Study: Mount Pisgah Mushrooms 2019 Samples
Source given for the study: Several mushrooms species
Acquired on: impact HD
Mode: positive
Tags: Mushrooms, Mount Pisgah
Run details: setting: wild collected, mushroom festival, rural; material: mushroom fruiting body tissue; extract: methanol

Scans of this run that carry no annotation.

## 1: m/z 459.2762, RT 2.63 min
tall at m/z 185.1440, 86.0658, 213.1417, 247.1122.
medium at m/z 136.0507, 186.1473, 72.0479, 214.1419, 87.0695, 229.1024.

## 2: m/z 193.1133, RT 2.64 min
tall at m/z 164.0846, 150.0676.
medium at m/z 193.1138, 176.0862, 136.0877, 165.0882, 148.0884, 136.0508.
short at m/z 105.0410, 122.0340.

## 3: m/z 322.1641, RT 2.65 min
tall at m/z 322.1603, 120.0532, 129.0760.
medium at m/z 72.0484, 166.0645, 84.0510, 122.0694, 136.0401, 103.0261, 130.0793.

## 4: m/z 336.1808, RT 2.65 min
tall at m/z 336.1783, 120.0535, 143.0938.
medium at m/z 72.0484, 166.0637, 110.0426, 105.0410, 159.0672, 278.1268, 70.0320.

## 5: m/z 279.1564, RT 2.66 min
tall at m/z 86.0658, 120.0539.
medium at m/z 193.1132, 69.0372, 166.0641, 164.0850, 84.0502.
short at m/z 121.0573, 87.0686, 103.0253.

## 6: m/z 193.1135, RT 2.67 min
tall at m/z 164.0845, 150.0674.
medium at m/z 193.1131, 136.0869, 176.0853, 148.0887, 165.0868, 122.0331.
short at m/z 108.0528, 136.0500.

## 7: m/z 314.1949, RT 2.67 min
tall at m/z 243.1544, 70.0331, 253.1498, 193.1133, 86.0663, 141.0764.
medium at m/z 164.0856, 105.0417, 157.1113, 146.0934.

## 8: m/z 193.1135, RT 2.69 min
tall at m/z 164.0847, 150.0674.
medium at m/z 193.1137, 176.0852, 136.0866, 165.0869, 148.0885.
short at m/z 120.0543, 148.0517, 134.0728.

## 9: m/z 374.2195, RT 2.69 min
tall at m/z 181.0759, 215.1201, 86.0664, 197.1094, 102.0261, 129.0396, 243.1542, 84.0132, 170.0955, 70.0328.

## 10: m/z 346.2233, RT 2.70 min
tall at m/z 187.1235, 86.0659.
medium at m/z 142.0979, 243.1532, 120.0534, 188.1268, 170.0370, 129.0762, 70.0322, 101.0420.

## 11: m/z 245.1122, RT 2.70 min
tall at m/z 185.0867.
medium at m/z 245.1117, 209.1114, 186.0878, 140.0827, 123.0176, 95.0561, 157.0525.
short at m/z 105.0428, 184.1125.

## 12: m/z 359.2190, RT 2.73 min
tall at m/z 86.0659, 263.1225, 166.0634, 159.0676, 141.0779.
medium at m/z 229.1036, 317.1733, 201.1050, 212.0744, 70.0317.

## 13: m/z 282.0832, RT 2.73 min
tall at m/z 193.1138, 164.0839, 120.0534, 150.0673.
medium at m/z 194.1168, 165.0874, 103.0254, 110.0432, 86.0651, 136.0488.

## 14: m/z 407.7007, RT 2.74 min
tall at m/z 120.0542, 156.0535, 219.1310, 271.0895.
medium at m/z 110.0437, 358.1255, 247.1282, 121.0574, 300.1065, 220.1342.

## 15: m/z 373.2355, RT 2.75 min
tall at m/z 86.0658, 197.1090, 242.1334, 243.1172, 215.1205, 132.0759.
medium at m/z 188.0499, 131.0926, 84.0140, 225.1052.

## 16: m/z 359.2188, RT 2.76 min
tall at m/z 201.1037, 86.0659, 156.0789, 141.0781, 183.0917, 166.0640, 200.1202.
medium at m/z 263.1244, 155.0941, 212.0727.

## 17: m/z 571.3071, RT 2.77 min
tall at m/z 242.0976.
medium at m/z 355.1873, 101.0422, 114.0273, 214.1006, 243.0995, 456.2401, 215.1193, 326.1599, 131.0566.

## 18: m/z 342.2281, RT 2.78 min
tall at m/z 229.1372, 70.0326, 183.1283, 86.0658, 243.1540.
medium at m/z 187.1230, 230.1405, 132.0771, 233.1311.
short at m/z 211.1266.

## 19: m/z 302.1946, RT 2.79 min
tall at m/z 86.0656, 143.0937.
medium at m/z 132.0753, 189.1022, 120.0534, 129.0753, 171.0899, 70.0325, 105.0423, 87.0690.

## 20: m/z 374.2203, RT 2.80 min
tall at m/z 86.0660, 243.1181, 197.1086, 215.1206, 120.0544, 132.0766.
medium at m/z 242.1330, 102.0267, 131.0915, 84.0137.

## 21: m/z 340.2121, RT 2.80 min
tall at m/z 243.1538, 229.1372, 70.0325, 86.0656, 105.0416, 183.1293.
medium at m/z 185.1442, 122.0696, 146.0934, 211.1265.

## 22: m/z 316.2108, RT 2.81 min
tall at m/z 86.0661, 157.1099, 132.0759.
medium at m/z 203.1196, 188.0510, 144.0559, 159.0683, 185.1084, 146.0345.
short at m/z 87.0689.

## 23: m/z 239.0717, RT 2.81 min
tall at m/z 239.0710.
medium at m/z 131.0598, 105.0413, 120.0546, 133.0768, 86.0666, 95.0183, 170.0365, 103.0242, 135.0569.

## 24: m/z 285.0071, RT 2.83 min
tall at m/z 108.0161, 92.0202, 155.9882.
medium at m/z 129.9906, 105.0430, 93.0243.
short at m/z 131.9885, 80.0167, 70.0327, 170.0376.

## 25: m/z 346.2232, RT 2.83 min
tall at m/z 86.0657, 185.1438.
medium at m/z 72.0482, 231.1527, 132.0767, 213.1411, 186.1473.
short at m/z 87.0696, 69.0369, 187.1238.

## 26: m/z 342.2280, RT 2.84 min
tall at m/z 86.0658, 185.1441, 229.1371.
medium at m/z 72.0483, 231.1528, 132.0764, 70.0324, 213.1401, 183.1288.
short at m/z 87.0685.

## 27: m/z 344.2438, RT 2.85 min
tall at m/z 86.0660, 185.1439.
medium at m/z 72.0481, 231.1535, 229.1370, 132.0765, 213.1417, 87.0694, 70.0319.
short at m/z 186.1475.

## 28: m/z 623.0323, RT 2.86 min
tall at m/z 623.0316, 540.0035, 477.9831, 558.0140.
medium at m/z 393.9620, 324.1779, 455.9823, 475.9893, 413.9688, 354.1904.

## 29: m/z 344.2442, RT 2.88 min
tall at m/z 86.0658, 185.1444.
medium at m/z 72.0481, 245.1691, 231.1530, 132.0767, 183.0919, 199.1611, 70.0328, 183.1290.

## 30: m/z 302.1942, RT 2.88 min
tall at m/z 129.0770, 86.0660, 72.0482.
medium at m/z 146.0931, 105.0423, 143.0946, 70.0331, 84.0495, 147.0947, 144.0576.

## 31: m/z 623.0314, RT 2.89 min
tall at m/z 623.0312, 540.0028, 477.9836, 558.0142.
medium at m/z 475.9872, 338.1952, 393.9604, 455.9830, 413.9689, 415.9649.

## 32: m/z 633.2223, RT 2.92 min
tall at m/z 208.9783, 190.9655, 226.9897.
medium at m/z 366.2262, 338.1938, 132.9551, 114.9431, 144.9564, 150.9677, 162.9697.

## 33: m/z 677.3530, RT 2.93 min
tall at m/z 318.1172, 219.1310, 247.1282.
medium at m/z 185.0714, 431.2071, 319.1198, 221.0588, 120.0540, 157.0743, 248.1319.

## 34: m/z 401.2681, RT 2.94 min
tall at m/z 86.0659, 129.0771, 143.0942, 229.1362, 159.0678, 170.0378, 171.0917, 157.0769.
medium at m/z 72.0489, 116.0429.

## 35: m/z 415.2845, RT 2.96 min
tall at m/z 157.1103, 86.0658, 185.1074.
medium at m/z 231.1529, 72.0490, 158.1140, 132.0764, 185.1442, 186.1114.
short at m/z 232.1549.

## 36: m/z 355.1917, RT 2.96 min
tall at m/z 355.1912, 105.0415.
medium at m/z 86.0656, 106.0456, 203.0507.
short at m/z 199.1631, 103.0255, 164.0493, 79.0233, 338.1635.

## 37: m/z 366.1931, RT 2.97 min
tall at m/z 120.0537.
medium at m/z 132.0761, 86.0659, 219.1167, 173.1062, 121.0579, 207.0948, 364.2065, 162.0675.
short at m/z 103.0264.

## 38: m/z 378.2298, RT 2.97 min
tall at m/z 120.0541, 176.0855.
medium at m/z 221.1102, 233.1325, 132.0763, 86.0657, 186.0706, 187.1234, 121.0574.
short at m/z 177.0888.

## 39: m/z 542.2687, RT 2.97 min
tall at m/z 299.1274, 458.2223, 264.1071, 198.0709, 327.1228, 311.1460, 229.1358, 459.2275, 159.0673, 263.1599.

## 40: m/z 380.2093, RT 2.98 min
tall at m/z 120.0542, 176.0856.
medium at m/z 378.2079, 221.1101, 233.1334, 121.0570, 186.0702, 132.0764, 86.0661, 187.1236.

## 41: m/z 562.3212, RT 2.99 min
tall at m/z 203.0832, 219.1311, 247.1279.
medium at m/z 120.0543, 316.1742, 204.0860, 220.1336, 248.1311, 86.0662, 70.0316.

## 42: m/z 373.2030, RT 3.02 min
tall at m/z 373.2031, 189.0820, 329.1753.
medium at m/z 190.0859, 330.1782, 120.0545.
short at m/z 229.1384, 215.0987, 202.0920, 263.1242.

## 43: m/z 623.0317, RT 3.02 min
tall at m/z 623.0320, 540.0030, 477.9851, 558.0148.
medium at m/z 475.9891, 393.9611, 455.9836, 413.9709, 415.9653, 331.9436.

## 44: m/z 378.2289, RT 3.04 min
tall at m/z 86.0664, 185.1437, 120.0546, 229.1374, 72.0483, 159.0696, 105.0421.
medium at m/z 166.0632, 170.0405, 160.0712.

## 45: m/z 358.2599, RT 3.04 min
tall at m/z 86.0659, 199.1605.
medium at m/z 245.1688, 105.0411, 87.0706.
short at m/z 227.1548, 200.1663, 317.1848, 132.0764, 205.0713.

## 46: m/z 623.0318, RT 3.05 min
tall at m/z 623.0309, 540.0032, 477.9840.
medium at m/z 558.0158, 393.9610, 475.9895, 455.9811, 413.9703, 415.9654, 541.0054.

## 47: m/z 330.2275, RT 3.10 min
tall at m/z 86.0658, 146.0932, 157.1100.
medium at m/z 217.1363, 185.1080.
short at m/z 147.0975, 87.0692, 105.0426, 158.1124, 328.2161.

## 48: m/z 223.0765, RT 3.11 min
tall at m/z 193.1139, 164.0844, 176.0863, 221.1095.
medium at m/z 165.1167, 148.0880, 150.0662, 131.0598, 91.0240, 194.1169.

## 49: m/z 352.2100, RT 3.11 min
tall at m/z 352.2094.
medium at m/z 164.0479, 120.0540.
short at m/z 105.0434, 180.0797, 239.1198, 320.1685, 137.0351, 173.1050, 163.0534.

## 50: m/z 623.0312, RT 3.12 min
tall at m/z 623.0326, 540.0031, 477.9848, 558.0143.
medium at m/z 475.9886, 393.9630, 455.9825, 415.9663, 213.1408, 413.9695.

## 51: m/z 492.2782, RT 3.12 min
tall at m/z 120.0540, 177.0815.
medium at m/z 189.1019, 205.0782, 132.0757, 121.0581, 262.0996, 86.0665, 336.1806, 178.0848.

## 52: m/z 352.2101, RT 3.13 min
tall at m/z 352.2095, 243.1539.
medium at m/z 86.0663, 253.1481.
short at m/z 249.1044, 146.0937, 183.1270, 164.0485, 293.1634, 204.0835.

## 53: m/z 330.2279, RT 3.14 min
tall at m/z 146.0933, 86.0662, 157.1099.
medium at m/z 144.0569, 217.1346, 105.0417, 185.1072, 87.0681.
short at m/z 147.0978, 161.0395.

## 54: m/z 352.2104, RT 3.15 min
tall at m/z 352.2093.
medium at m/z 204.0837, 243.1535, 292.1048, 70.0321, 183.1240, 105.0412, 86.0669.
short at m/z 293.1555, 120.0542.

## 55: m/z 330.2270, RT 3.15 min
tall at m/z 146.0933, 86.0664, 157.1089.
medium at m/z 105.0408, 238.1425, 217.1388, 147.0960, 259.1847, 144.0588, 240.1570.

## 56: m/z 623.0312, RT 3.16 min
tall at m/z 623.0312, 540.0033, 477.9839, 558.0140.
medium at m/z 475.9892, 393.9621, 455.9807, 413.9703, 352.2105, 415.9651.

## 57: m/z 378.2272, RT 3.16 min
tall at m/z 378.2244, 105.0420.
medium at m/z 256.1266, 120.0545, 332.2100, 106.0456.
short at m/z 147.0197, 144.0527, 110.0449, 376.1460.

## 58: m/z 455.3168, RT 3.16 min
tall at m/z 199.1610, 86.0666, 229.1363, 227.1586, 116.0431, 298.1666.
medium at m/z 284.1506, 224.1482, 183.1292, 211.1285.

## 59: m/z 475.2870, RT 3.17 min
tall at m/z 219.1311, 120.0540, 247.1281, 116.0437, 229.1368.
medium at m/z 86.0660, 220.1349, 121.0574, 248.1311, 185.1436.

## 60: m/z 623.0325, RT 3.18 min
tall at m/z 623.0325, 540.0032, 477.9844, 558.0163.
medium at m/z 475.9886, 455.9833, 393.9627, 413.9698, 331.9435, 415.9658.

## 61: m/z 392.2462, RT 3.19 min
tall at m/z 120.0538, 233.1479, 86.0659.
medium at m/z 105.0422, 199.1605, 201.1061, 121.0567, 279.1542, 166.0651, 103.0238.

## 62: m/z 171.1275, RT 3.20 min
tall at m/z 72.0125.
medium at m/z 83.0549, 171.1282, 89.0406, 118.9555, 90.9457, 115.0276, 103.9778, 169.0563, 121.9915.

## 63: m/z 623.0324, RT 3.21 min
tall at m/z 623.0316, 540.0038, 477.9839, 558.0149.
medium at m/z 455.9807, 475.9888, 393.9620, 541.0054, 413.9697, 415.9667.

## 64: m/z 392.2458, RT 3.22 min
tall at m/z 120.0540, 86.0655.
medium at m/z 199.1594, 121.0566, 233.1465, 105.0402, 166.0640, 279.1566, 87.0690, 103.0245.

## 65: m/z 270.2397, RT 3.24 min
tall at m/z 88.0821.
medium at m/z 71.0530, 89.0857, 119.0574, 117.0418.
short at m/z 147.0603, 91.0246, 105.0402, 136.9682, 107.0561.

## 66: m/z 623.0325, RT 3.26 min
tall at m/z 623.0316, 540.0035, 477.9855.
medium at m/z 558.0143, 393.9615, 455.9819, 475.9901, 415.9656, 413.9689, 541.0070.

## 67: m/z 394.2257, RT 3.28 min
tall at m/z 120.0542, 176.0856, 146.0941.
medium at m/z 86.0656, 333.2281, 221.1097, 247.1499, 186.0700, 187.1239, 121.0578.

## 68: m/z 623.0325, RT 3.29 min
tall at m/z 623.0318, 540.0026, 477.9845, 558.0140.
medium at m/z 393.9616, 475.9887, 455.9815, 413.9684, 415.9653, 541.0039.

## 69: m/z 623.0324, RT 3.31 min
tall at m/z 623.0322, 540.0031, 477.9843.
medium at m/z 558.0129, 393.9633, 475.9886, 455.9826, 413.9688, 415.9660, 331.9420.

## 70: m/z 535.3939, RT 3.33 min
tall at m/z 279.1799, 279.1385.
medium at m/z 280.1861, 277.1618, 134.0714, 533.2750, 280.1438, 144.0575, 293.1524, 261.1223.

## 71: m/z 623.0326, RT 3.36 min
tall at m/z 623.0313, 540.0041, 477.9854.
medium at m/z 558.0164, 455.9823, 475.9894, 393.9631, 415.9659, 413.9688, 331.9434.

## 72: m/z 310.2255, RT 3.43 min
tall at m/z 292.2140, 310.2263, 138.1035.
medium at m/z 293.2168, 264.2163, 274.2025, 109.0722, 139.1058, 264.1799.
short at m/z 150.1035.

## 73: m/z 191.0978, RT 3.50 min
tall at m/z 163.0639.
medium at m/z 191.0974, 135.0666, 164.0670.
short at m/z 118.0383, 108.0526, 107.0321.

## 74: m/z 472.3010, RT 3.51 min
tall at m/z 428.2723, 472.3001, 429.2763.
medium at m/z 105.0411, 430.2782.
short at m/z 202.1050, 469.2711, 288.1845.

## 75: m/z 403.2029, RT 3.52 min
tall at m/z 105.0415.
medium at m/z 300.1466, 103.0261, 106.0443.
short at m/z 288.1267, 403.1983, 301.1458, 184.0580, 120.0552, 282.1347.

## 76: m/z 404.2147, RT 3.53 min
tall at m/z 404.2140, 105.0417.
medium at m/z 300.1465.
short at m/z 402.2551, 106.0447, 301.1521, 282.1388, 79.0226, 288.1268, 103.0252.

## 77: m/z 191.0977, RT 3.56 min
tall at m/z 163.0642.
medium at m/z 191.0973, 135.0680, 164.0690, 105.0414.
short at m/z 131.0614, 119.0410, 84.0501, 163.1052, 108.0528.

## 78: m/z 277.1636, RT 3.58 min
tall at m/z 277.1618, 105.0410.
medium at m/z 135.0551, 161.0726, 205.0661, 175.0898, 147.0904, 149.0730, 119.0592, 149.0351.

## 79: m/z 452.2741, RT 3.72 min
tall at m/z 452.2741.
medium at m/z 105.0415.
short at m/z 330.1959, 348.2085, 106.0444, 103.0251, 225.0828, 250.1422, 331.1982.

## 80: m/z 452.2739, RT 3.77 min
tall at m/z 452.2739.
medium at m/z 105.0418.
short at m/z 348.2076, 106.0453, 330.1940, 103.0260, 199.1280.

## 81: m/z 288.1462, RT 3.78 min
tall at m/z 215.1120, 244.1538, 161.0373, 172.0541.
medium at m/z 187.0545, 173.0381, 200.0887, 288.1456, 214.1039, 216.1171.

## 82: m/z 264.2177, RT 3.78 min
tall at m/z 219.1562, 203.1242.
medium at m/z 214.2005, 220.1599, 264.2192.
short at m/z 105.0432, 127.0060, 109.0385, 133.0747, 161.0787.

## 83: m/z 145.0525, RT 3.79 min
tall at m/z 128.0235.
medium at m/z 145.0521, 129.0201, 123.9893, 101.0110, 84.9289.
short at m/z 130.0139, 143.0496, 82.9432, 105.9777.

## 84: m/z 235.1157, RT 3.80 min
tall at m/z 175.0530, 179.0487, 133.0397, 162.0444, 105.0411.
medium at m/z 135.0543, 160.0655, 91.0239, 151.0507, 119.0584.

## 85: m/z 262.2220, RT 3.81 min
tall at m/z 214.1982, 262.2229.
medium at m/z 127.0059, 215.1996, 88.0456, 105.0420, 118.0624, 219.1549, 147.0895, 143.0602.

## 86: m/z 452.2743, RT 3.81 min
tall at m/z 452.2747, 105.0419.
medium at m/z 122.0683, 159.0692, 144.0563, 285.1714.
short at m/z 106.0442, 185.1118, 161.0729, 151.0902.

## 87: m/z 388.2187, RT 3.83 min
tall at m/z 388.2183, 105.0416.
medium at m/z 284.1517.
short at m/z 106.0449, 103.0256, 285.1563, 266.1382, 79.0231.

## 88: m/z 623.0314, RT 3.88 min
tall at m/z 623.0310, 540.0032, 477.9836, 558.0148.
medium at m/z 455.9811, 393.9632, 475.9883, 413.9694, 415.9642, 331.9404.

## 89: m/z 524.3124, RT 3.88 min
tall at m/z 480.3212, 127.0069, 481.3243, 421.2461.
medium at m/z 185.0785, 422.2486, 145.0179, 186.0826, 482.3159.
short at m/z 281.1150.

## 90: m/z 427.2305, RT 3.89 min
tall at m/z 309.2077, 427.2305, 105.0428, 310.2160, 171.0951.
medium at m/z 409.2637, 157.0766, 185.1113, 197.1156, 144.0552.

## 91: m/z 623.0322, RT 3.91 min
tall at m/z 623.0311, 540.0035, 477.9840, 558.0168.
medium at m/z 393.9630, 475.9873, 455.9832, 331.9425, 413.9677, 415.9629.

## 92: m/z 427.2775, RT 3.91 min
tall at m/z 311.2253, 309.2086, 159.0950, 411.2869, 171.0972, 273.0248, 187.1270, 310.2119, 161.1110, 293.2118.

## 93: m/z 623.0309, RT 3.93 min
tall at m/z 623.0316, 540.0029, 477.9854, 558.0158.
medium at m/z 393.9622, 475.9888, 455.9815, 415.9659, 413.9697, 541.0053.

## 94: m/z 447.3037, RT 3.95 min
tall at m/z 105.0416, 164.0844, 234.1687, 432.3092, 445.2881, 293.1975, 409.2661.
medium at m/z 264.1789, 171.0952, 427.2769.

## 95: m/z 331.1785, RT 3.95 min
tall at m/z 203.0875.
medium at m/z 331.1793, 171.0592, 215.0881, 204.0914, 145.0410, 229.1048, 227.1254, 188.0635, 157.0418.

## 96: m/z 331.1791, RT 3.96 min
tall at m/z 203.0874.
medium at m/z 331.1784, 171.0586, 215.0871, 204.0909, 157.0414, 227.1249, 145.0416, 229.1052, 161.0730.

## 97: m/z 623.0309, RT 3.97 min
tall at m/z 623.0320, 540.0040, 477.9845, 558.0132.
medium at m/z 393.9617, 475.9898, 455.9825, 413.9684, 415.9674, 331.9428.

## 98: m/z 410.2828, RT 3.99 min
tall at m/z 163.0893, 101.0312, 118.0594, 275.1859, 111.0534, 83.0547, 107.0219, 229.1778, 293.1962, 145.0779.

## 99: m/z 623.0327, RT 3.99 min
tall at m/z 623.0321, 540.0038, 477.9850, 558.0146.
medium at m/z 475.9877, 393.9624, 455.9832, 415.9660, 413.9695, 331.9422.

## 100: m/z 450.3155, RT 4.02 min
tall at m/z 164.0848, 105.0423, 336.2089.
medium at m/z 136.0372, 450.3131, 165.0873, 106.0449, 276.1846, 337.2111, 448.2970.

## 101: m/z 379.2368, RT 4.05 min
tall at m/z 379.2354, 317.2319, 182.1333.
medium at m/z 361.2240, 318.2382, 319.2097, 377.2200.
short at m/z 172.0891, 183.1368, 295.2139.

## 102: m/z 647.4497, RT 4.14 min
tall at m/z 335.2093, 336.2122.
medium at m/z 317.1972, 644.3743, 645.3732, 294.1578, 485.2771, 191.0963, 357.2054, 337.2127.

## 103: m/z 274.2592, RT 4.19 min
tall at m/z 274.2594.
medium at m/z 256.2482, 88.0453, 106.0578.
short at m/z 230.2305, 102.0630, 257.2516, 212.2184, 70.0323, 93.0394.

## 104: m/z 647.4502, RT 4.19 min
tall at m/z 335.2090.
medium at m/z 336.2127, 317.1964, 428.2752, 353.2180.
short at m/z 318.2013, 369.1814, 370.1920, 351.1666, 333.1946.

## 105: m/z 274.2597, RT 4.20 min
tall at m/z 274.2594.
medium at m/z 256.2481, 88.0451, 106.0580.
short at m/z 102.0627, 230.2310, 70.0329, 257.2516, 212.2195, 105.0415.

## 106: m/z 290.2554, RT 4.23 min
tall at m/z 242.2316, 290.2548.
medium at m/z 88.0451, 243.2349, 118.0592.
short at m/z 272.2426, 122.0555.

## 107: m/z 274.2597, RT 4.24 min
tall at m/z 274.2604.
medium at m/z 256.2482, 106.0585, 254.2357, 88.0479, 212.2151, 119.0583.
short at m/z 257.2498.

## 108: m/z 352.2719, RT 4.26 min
tall at m/z 352.2722.
medium at m/z 149.0682, 173.1091, 195.0970, 183.0960, 119.0580, 105.0450, 269.1814, 171.0946, 143.0629.

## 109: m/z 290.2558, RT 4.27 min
tall at m/z 242.2309, 290.2581.
medium at m/z 88.0450, 243.2331, 145.0772, 91.0243, 149.0703, 133.0798, 105.0414, 122.0529.

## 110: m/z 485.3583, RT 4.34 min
tall at m/z 229.1788, 173.1111, 311.2257, 95.0558, 185.1123, 133.0765, 161.1091, 293.2144, 171.0950, 121.0750.

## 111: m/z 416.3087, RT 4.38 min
tall at m/z 416.3083, 105.0415.
medium at m/z 398.2977, 399.3003, 244.1875.
short at m/z 288.1838, 106.0462, 286.1672, 230.1751, 304.1739.

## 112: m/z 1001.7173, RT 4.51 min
tall at m/z 483.3428, 465.3316, 484.3455.
medium at m/z 309.2088, 466.3349, 447.3196, 125.0700, 311.2242, 245.1743, 419.3235.

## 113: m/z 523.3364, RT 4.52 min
tall at m/z 523.3350, 309.2095, 465.3295, 311.2243, 321.2063, 171.0938, 245.1742, 257.1735, 310.2125.
medium at m/z 159.0937.

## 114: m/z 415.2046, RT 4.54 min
tall at m/z 119.0587.
medium at m/z 135.0551, 120.0618, 107.0572.
short at m/z 91.0239, 105.0414, 133.0400.

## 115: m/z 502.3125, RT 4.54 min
tall at m/z 119.0587, 88.0818, 135.0556.
medium at m/z 120.0624, 107.0576, 415.2038.
short at m/z 129.0285, 89.0847, 136.0589, 281.1242.

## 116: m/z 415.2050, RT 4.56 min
tall at m/z 119.0589.
medium at m/z 135.0549, 107.0565, 120.0626, 105.0419.
short at m/z 400.3131, 136.0587, 91.0236, 108.0617, 259.1005.

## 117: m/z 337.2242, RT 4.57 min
tall at m/z 335.2083, 337.2217.
medium at m/z 135.0541, 119.0589, 189.1095, 95.0565, 147.0894, 105.0387, 195.0805, 257.1695.

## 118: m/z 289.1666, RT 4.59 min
tall at m/z 229.1413, 147.0561, 173.0744, 107.0210, 159.0561, 109.0731.
medium at m/z 289.1650, 133.0397, 145.0777, 201.1096.
